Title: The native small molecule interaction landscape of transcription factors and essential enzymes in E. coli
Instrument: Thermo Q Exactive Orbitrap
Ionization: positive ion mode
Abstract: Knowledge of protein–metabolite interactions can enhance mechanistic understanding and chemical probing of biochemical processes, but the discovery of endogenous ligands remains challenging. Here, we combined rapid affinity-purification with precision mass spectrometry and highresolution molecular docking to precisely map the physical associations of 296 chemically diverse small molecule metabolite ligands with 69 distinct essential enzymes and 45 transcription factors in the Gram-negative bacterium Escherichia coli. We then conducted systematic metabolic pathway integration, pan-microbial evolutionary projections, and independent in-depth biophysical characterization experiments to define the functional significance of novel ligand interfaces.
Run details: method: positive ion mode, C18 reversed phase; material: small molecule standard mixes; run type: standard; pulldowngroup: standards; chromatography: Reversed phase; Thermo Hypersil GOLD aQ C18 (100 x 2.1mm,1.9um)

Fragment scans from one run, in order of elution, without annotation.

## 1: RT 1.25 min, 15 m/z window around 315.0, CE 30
main peaks (> 15 %): [93.0372 91.0580 77.0424 224.9267 196.9568 61.0113 226.8935 218.8688 51.9408 79.0217 150.9513 178.9464 72.9377 258.9024 208.8831 308.8994 105.0731 134.9559]

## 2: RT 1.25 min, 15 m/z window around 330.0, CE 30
main peaks (> 15 %): [93.0371 150.9509 329.3232 91.0577 226.8949 196.9567 61.0113 77.0423 178.9460 136.0616 314.8668 79.0216 282.8840 75.0268 168.9614 89.0602 264.8729 208.8830]

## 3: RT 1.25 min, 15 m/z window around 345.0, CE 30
main peaks (> 15 %): [136.0617 329.3228 93.0371 91.0578 77.0423]
other peaks (≤ 15 %): [75.0267 330.3263 79.0215 61.0112 105.0733 97.0288 343.3394 73.0474 59.0321 97.1015 137.0658 57.0707 69.0705]

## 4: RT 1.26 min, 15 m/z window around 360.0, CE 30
main peaks (> 15 %): [51.9407 336.8008 226.8947 314.8645 84.9604 274.9105 62.0193 208.8839 55.9351 224.9263 295.4874 90.9037 111.3735 79.0219 59.7721 157.3042 172.0607 73.0289]

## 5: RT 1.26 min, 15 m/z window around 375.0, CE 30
main peaks (> 15 %): [352.8459 314.8673 226.8939 225.8858 62.0191 308.8533 91.0578 51.9408 208.8825 254.8876 282.8824 264.8749 236.8765 334.8346 235.3845 61.0113 79.0218 55.9352]

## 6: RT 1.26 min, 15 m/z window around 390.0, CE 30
main peaks (> 15 %): [149.0230 136.0615 226.8944 167.0342 57.0707]
other peaks (≤ 15 %): [149.0118 388.8878 71.0861 51.9408 150.0266 79.0214 55.9352 208.8828 178.9453 332.8569 280.8151 150.9512 216.7342]

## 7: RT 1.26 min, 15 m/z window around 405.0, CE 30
main peaks (> 15 %): [336.8031 226.8935 51.9408 308.8074 79.0218 208.8828 150.9517 136.0623 62.0192 62.0244 267.2772 224.9265 314.8190 84.9604 71.0864 69.4798 65.3130]

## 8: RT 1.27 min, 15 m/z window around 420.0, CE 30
main peaks (> 15 %): [71.0862 149.0233 85.1018 57.0707 127.1482]
other peaks (≤ 15 %): [51.9407 208.8823 136.0620 293.1756 188.9261 139.3962 230.2936 150.0265 182.1095 79.0220 103.7888 367.0955 72.0894]

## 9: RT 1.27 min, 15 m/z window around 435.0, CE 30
main peaks (> 15 %): [400.8092 98.9846 51.9408 79.0217 71.0863 152.9672 60.6595 71.9165 150.0350 95.7794 55.9352 83.4333 87.2847 125.5873 65.0437 74.7757 71.9681 56.9931]

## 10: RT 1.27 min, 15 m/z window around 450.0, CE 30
main peaks (> 15 %): [149.0232 336.8043 79.0218 253.9589 71.0860 445.7931 132.0897 113.2117 81.6176 57.0703 67.8385]
other peaks (≤ 15 %): [55.9355]

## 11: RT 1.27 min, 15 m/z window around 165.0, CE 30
main peaks (> 15 %): [157.0107 84.9602 61.0114 90.9481 159.0124 123.9454 130.9817 72.9377 102.9705 132.9586 55.9351 116.9664 141.0157 158.9895]
other peaks (≤ 15 %): [144.9973 105.9350 108.9585 97.0079]

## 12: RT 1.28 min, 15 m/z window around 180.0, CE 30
main peaks (> 15 %): [150.9510 152.9666 134.9561 168.9615 79.0218 61.0114 90.9481 72.9377 173.0056 132.9590]
other peaks (≤ 15 %): [125.9610 136.9528 133.9591 55.9352 89.9404 177.9564 163.9768 159.0142]

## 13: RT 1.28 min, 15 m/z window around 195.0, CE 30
main peaks (> 15 %): [185.0059 150.9511 184.9695 89.0603 157.0107 166.9954 189.0008 134.9560 177.9566 90.9482 168.9747 152.9665 61.0114 174.9849 168.9615 194.9900 194.1172 55.9352]

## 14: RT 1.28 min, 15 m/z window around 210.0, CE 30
main peaks (> 15 %): [157.0107 61.0114 90.9481 180.9613 150.9510 55.9352 62.0192 72.9378 196.9333]
other peaks (≤ 15 %): [168.9615 134.9561 183.9485 203.0167 152.9667 192.9628 108.9586 105.9174 201.9223]

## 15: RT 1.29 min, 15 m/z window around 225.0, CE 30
main peaks (> 15 %): [224.9273 192.9621 224.1279 159.0144 196.9329 93.0703 61.0114 84.9601 62.0192 165.0547 55.9352 222.9594]
other peaks (≤ 15 %): [90.9481 95.0495 222.1123 72.9378 141.0004 58.0658]

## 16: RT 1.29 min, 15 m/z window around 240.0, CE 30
main peaks (> 15 %): [226.8934 224.9273 208.8831 180.9841 186.9275 84.9602 72.9378 55.9352 236.8780 89.0602]
other peaks (≤ 15 %): [224.8991 196.9327 218.8685 180.8876 51.9407 215.9016 220.9219 237.9349]

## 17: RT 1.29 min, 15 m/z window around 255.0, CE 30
main peaks (> 15 %): [196.9564 178.9459 150.9510 134.9561 152.9666 168.9615 72.9378 218.8689 55.9352 208.8834 90.9481]
other peaks (≤ 15 %): [253.8800 224.9273 51.9407 61.0114 220.8846 226.8935 79.0218]

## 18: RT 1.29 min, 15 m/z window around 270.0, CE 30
main peaks (> 15 %): [218.8682 226.8934 51.9408 208.8829 236.8778 55.9352 253.8804 224.9272 219.8745 264.9131 254.8880 57.0707 215.9019 72.9377 90.9482 225.8834 69.0705 122.0713]

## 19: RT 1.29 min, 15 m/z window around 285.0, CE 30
main peaks (> 15 %): [224.9273 226.8933 218.8685 284.9310 208.8826 274.9102 283.2625 236.8784 89.0602 51.9407 254.8881 61.0113 55.9352 219.8744 253.8817 276.8761 72.9378 284.8948]

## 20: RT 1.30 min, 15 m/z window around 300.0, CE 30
main peaks (> 15 %): [226.8937 218.8689 254.8878 268.9053 225.8846 208.8831 236.8784 136.0618 55.9352 61.0113 219.8737 51.9407 132.9585 224.9277 237.9604 213.8857 72.9377 274.9094]

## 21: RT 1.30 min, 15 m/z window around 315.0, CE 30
main peaks (> 15 %): [77.0424 93.0370 91.0580 224.9270 79.0216 218.8687 61.0113 226.8931 196.9572 308.9005 225.8857 105.0733 51.9408 258.9012 75.0267 178.9453 252.9217 84.9601]

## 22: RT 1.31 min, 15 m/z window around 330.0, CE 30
main peaks (> 15 %): [93.0370 329.3235 196.9568 226.8942 136.0618 150.9512 91.0578 77.0422 61.0113 314.8665 178.9458 282.8828 79.0217 264.8726 89.0601 208.8836 134.9561 75.0267]

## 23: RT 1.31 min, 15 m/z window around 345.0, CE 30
main peaks (> 15 %): [136.0617 93.0370 329.3231 77.0423 91.0578]
other peaks (≤ 15 %): [330.3257 79.0216 105.0733 75.0267 61.0111 97.0288 343.3394 73.0473 137.0658 59.0320 57.0707 95.0161 69.0706]

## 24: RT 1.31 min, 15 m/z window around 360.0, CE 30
main peaks (> 15 %): [336.8032 91.7551 51.9407 282.8834 55.9351 226.8933 84.9600 194.9647 215.9004 314.8677 224.9273 153.3428 79.0214 132.9580 77.5273 67.2650 69.0700 57.0707]

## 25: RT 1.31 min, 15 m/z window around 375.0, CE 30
main peaks (> 15 %): [352.8471 314.8640 226.8933 208.8826 91.0578 51.9408 79.0219 84.9600 55.9351 297.8156 264.8738 150.9502 215.8999 296.8556 368.8961 104.2991 86.7735 72.9377]

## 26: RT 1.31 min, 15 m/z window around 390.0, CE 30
main peaks (> 15 %): [149.0233 71.0862 167.0338 226.8940 91.7615]
other peaks (≤ 15 %): [136.0618 84.9602 196.9563 57.0708 51.9408 150.0269 90.9482 89.6958 159.0103 366.8412 206.8503 107.6485 286.6082]

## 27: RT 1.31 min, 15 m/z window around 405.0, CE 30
main peaks (> 15 %): [226.8940 336.8014 91.7613 208.8835 51.9408 352.8464 308.8097 219.8747 136.0622 326.8191 62.0192 314.8687 109.8838 397.8446 236.8786 337.8016 79.0213 207.5576]

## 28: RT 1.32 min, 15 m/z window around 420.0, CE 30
main peaks (> 15 %): [149.0233 71.0862 85.1017 57.0705 127.1482]
other peaks (≤ 15 %): [226.8936 136.0613 196.9577 293.1776 79.0218 254.2195 173.9081 86.0101 105.9161 105.9275 95.9228 51.9408 64.6770]

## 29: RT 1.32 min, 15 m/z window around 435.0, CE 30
main peaks (> 15 %): [57.9356 226.8935 292.0240 100.8130 71.0865 55.9350 58.0614]

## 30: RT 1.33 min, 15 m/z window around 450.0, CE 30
main peaks (> 15 %): [149.0232 79.0218 71.0862 85.1012 336.8037 298.8221 84.9601 136.0614 153.6660 390.7526 287.8311 57.0705 97.3900 84.4451 125.8935 68.4458 73.0538 56.7749]
